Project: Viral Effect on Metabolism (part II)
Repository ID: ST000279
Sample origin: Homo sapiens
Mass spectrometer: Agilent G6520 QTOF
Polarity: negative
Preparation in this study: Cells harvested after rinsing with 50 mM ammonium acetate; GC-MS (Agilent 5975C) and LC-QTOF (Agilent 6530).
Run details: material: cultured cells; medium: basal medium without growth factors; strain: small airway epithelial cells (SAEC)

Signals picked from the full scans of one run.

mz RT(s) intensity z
516.295 805 1.3e3 -
503.282 806 1.3e3 -
445.277 806 1.2e3 -
469.254 806 1.1e3 -
530.301 807 1.1e3 -
497.278 808 1.3e3 -
404.232 808 1.2e3 -
339.032 809 1.4e3 -
337.231 809 1.2e3 -
359.200 810 1.1e3 -
263.105 811 1.1e3 -
449.163 811 1.1e3 -
637.346 812 1.4e3 -
334.144 812 1.3e3 -
530.965 813 1.7e3 -
244.056 813 1.1e3 -
174.955 814 1.8e3 -
271.078 814 1.4e3 -
271.023 814 1.3e3 -
638.951 815 1.8e3 -
588.954 816 2.3e3 -
304.169 816 1.9e3 -
96.970 816 1.9e3 -
275.105 816 1.6e3 -
242.081 816 1.3e3 -
327.018 816 1.3e3 -
245.110 816 1.1e3 -
662.371 816 1.1e3 -
228.932 817 2.3e3 -
470.254 817 2.0e3 -
248.049 817 1.4e3 -
182.058 818 2.1e3 -
274.053 818 1.9e3 -
432.264 818 1.9e3 -
503.276 818 1.6e3 -
495.270 818 1.4e3 -
242.078 818 1.2e3 -
480.968 819 2.3e3 -
220.065 819 2.0e3 -
663.359 819 1.2e3 -
297.200 819 1.1e3 -
538.958 820 2.3e3 -
230.989 820 1.7e3 -
330.983 820 1.3e3 -
388.134 820 1.1e3 -
306.077 820 1.1e3 -
515.295 821 1.9e3 -
294.902 821 1.7e3 -
503.283 821 1.4e3 -
665.338 821 1.1e3 -
291.101 822 1.8e3 -
297.202 823 1.3e3 -
269.043 823 1.3e3 -
516.289 823 1.1e3 -
244.905 824 2.9e3 -
430.972 824 2.1e3 -
156.949 824 1.2e3 -
474.273 825 1.5e3 -
472.254 825 1.5e3 -
497.274 825 1.4e3 -
445.272 825 1.3e3 -
460.303 827 1.5e3 -
345.091 827 1.3e3 -
444.246 827 1.3e3 -
280.985 829 1.4e3 -
599.376 830 1.9e3 -
173.957 830 1.4e3 -
318.147 830 1.4e3 -
350.867 831 1.1e3 -
265.148 832 1.2e3 -
446.255 832 1.1e3 -
499.285 832 1.1e3 -
513.280 833 1.3e3 -
271.023 834 1.8e3 -
262.076 834 1.5e3 -
271.082 834 1.3e3 -
230.993 835 1.8e3 -
326.851 835 1.4e3 -
530.294 835 1.1e3 -
271.018 836 1.7e3 -
260.880 836 1.7e3 -
471.264 836 1.5e3 -
255.026 837 2.3e3 -
488.960 837 1.6e3 -
271.077 837 1.2e3 -
297.101 838 1.2e3 -
609.355 839 1.6e3 -
983.997 839 1.4e3 -
502.252 839 1.1e3 -
621.350 839 1.1e3 -
603.347 839 1.1e3 -
209.069 840 2.3e3 -
310.878 840 2.2e3 -
515.293 840 2.0e3 -
205.053 840 1.8e3 -
380.976 840 1.6e3 -
345.089 840 1.4e3 -
337.235 840 1.0e3 -
365.232 842 1.9e3 -
180.991 842 1.3e3 -
